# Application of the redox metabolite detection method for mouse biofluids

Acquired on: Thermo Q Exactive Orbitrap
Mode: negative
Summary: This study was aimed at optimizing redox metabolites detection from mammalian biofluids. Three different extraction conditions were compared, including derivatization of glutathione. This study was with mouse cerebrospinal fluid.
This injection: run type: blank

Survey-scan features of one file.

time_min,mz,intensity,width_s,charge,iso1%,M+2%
13.68,174.955,5.6e4,88,-,-,-
13.68,392.865,4.3e4,4,-,-,-
13.68,336.900,4.2e4,97,1,24,-
13.68,143.036,3.5e4,189,-,-,-
13.70,328.926,1.4e5,67,-,-,-
13.72,114.937,8.2e4,11,-,-,-
13.72,294.180,3.1e4,10,-,-,-
13.75,89.025,2.2e5,13,-,-,-
13.75,250.948,1.3e5,67,-,-,-
13.75,172.971,8.2e4,53,-,-,-
13.75,314.887,7.5e4,48,-,-,-
13.75,93.019,3.4e4,13,-,-,-
13.79,199.171,4.1e5,184,-,-,-
13.79,93.035,1.5e5,9,-,-,-
13.79,116.929,1.4e5,7,-,-,-
13.79,154.960,5.5e4,57,-,-,-
13.79,134.974,4.2e4,167,-,-,-
13.79,188.952,4.0e4,13,-,-,-
13.81,354.880,3.9e4,34,-,-,-
13.86,254.925,6.8e4,8,-,-,-
13.90,121.031,4.1e5,15,-,-,-
13.90,115.078,4.0e5,15,-,-,-
13.90,133.946,2.7e5,30,-,-,-
13.90,89.026,2.1e5,15,-,-,-
13.90,154.949,1.9e5,72,-,-,-
13.90,101.063,1.8e5,12,-,-,-
13.90,249.151,1.8e5,259,-,-,-
13.90,185.116,1.6e5,9,-,-,-
13.90,128.037,1.4e5,30,-,-,-
13.90,135.947,1.0e5,30,-,-,-
13.90,129.057,9.8e4,30,-,-,-
13.90,114.939,8.5e4,7,-,-,-
13.90,144.113,8.3e4,53,-,-,-
13.90,73.031,8.2e4,12,-,-,-
13.90,199.002,5.4e4,36,-,-,-
13.94,96.979,9.3e4,24,-,-,-
13.94,147.032,7.9e4,56,-,-,-
13.94,297.156,5.9e4,58,-,-,-
13.94,152.037,3.4e4,34,-,-,-
13.94,155.073,3.2e4,172,-,-,-
13.97,94.985,1.3e5,8,-,-,-
13.97,326.192,4.5e4,58,-,-,-
13.97,292.897,4.0e4,7,-,-,-
13.97,197.961,3.2e4,19,-,-,-
14.01,166.055,6.6e4,7,-,-,-
14.01,93.020,3.6e4,15,-,-,-
14.01,208.937,2.9e4,33,-,-,-
14.01,115.945,2.8e4,27,-,-,-
14.03,90.972,1.4e5,46,-,-,-
14.03,253.219,8.8e4,168,-,-,-
14.03,220.939,5.4e4,35,-,-,-
14.03,136.945,4.3e4,25,-,-,-
14.03,336.902,3.7e4,71,-,-,-
14.06,198.956,1.0e5,44,-,-,-
14.06,223.031,8.2e4,31,-,-,-
14.06,276.934,5.8e4,107,-,-,-
14.06,109.041,4.4e4,118,-,-,-
14.06,340.207,3.6e4,5,-,-,-
14.06,191.110,3.1e4,56,-,-,-
14.09,258.923,1.1e5,41,-,-,-
14.09,140.980,8.9e4,77,-,-,-
14.09,134.048,3.5e4,112,-,-,-
14.11,100.987,1.9e5,20,-,-,-
14.11,185.113,1.6e5,23,1,13,-
14.11,156.945,1.2e5,75,-,-,-
14.11,80.966,1.0e5,30,-,-,-
14.11,162.962,9.1e4,30,-,-,-
14.11,182.012,6.4e4,36,-,-,-
14.11,227.074,5.7e4,49,-,-,-
14.11,174.957,4.9e4,36,-,-,-
14.11,131.072,3.4e4,535,-,-,-
14.14,94.994,1.9e5,12,-,-,-
14.14,171.104,1.4e5,311,-,-,-
14.14,197.989,1.1e5,29,-,-,-
14.14,185.157,1.0e5,29,-,-,-
14.14,194.908,7.9e4,51,-,-,-
14.14,173.959,7.1e4,204,-,-,-
14.16,76.971,2.1e5,30,-,-,-
14.16,116.929,2.1e5,18,-,-,-
14.16,158.129,9.5e4,30,-,-,-
14.16,280.907,3.9e4,34,-,-,-
14.16,187.099,3.2e4,294,-,-,-
14.19,239.061,9.9e4,293,-,-,-
14.19,163.063,6.0e4,57,-,-,-
14.19,145.125,4.8e4,57,-,-,-
14.19,235.956,2.9e4,9,-,-,-
14.21,135.031,2.1e5,23,-,-,-
14.21,182.991,5.7e4,36,-,-,-
14.21,103.041,3.3e4,242,-,-,-
14.21,294.182,3.3e4,55,-,-,-
14.21,111.046,3.0e4,112,-,-,-
14.21,116.036,2.9e4,26,-,-,-
14.24,87.046,1.5e5,18,-,-,-
14.24,172.972,1.0e5,30,-,-,-
14.24,205.161,7.9e4,330,-,-,-
14.26,165.043,2.7e5,30,-,-,-
14.26,128.998,1.7e5,40,-,-,-
14.26,151.041,1.2e5,11,-,-,-
14.26,73.030,7.9e4,18,-,-,-
14.26,185.120,4.0e4,34,-,-,-
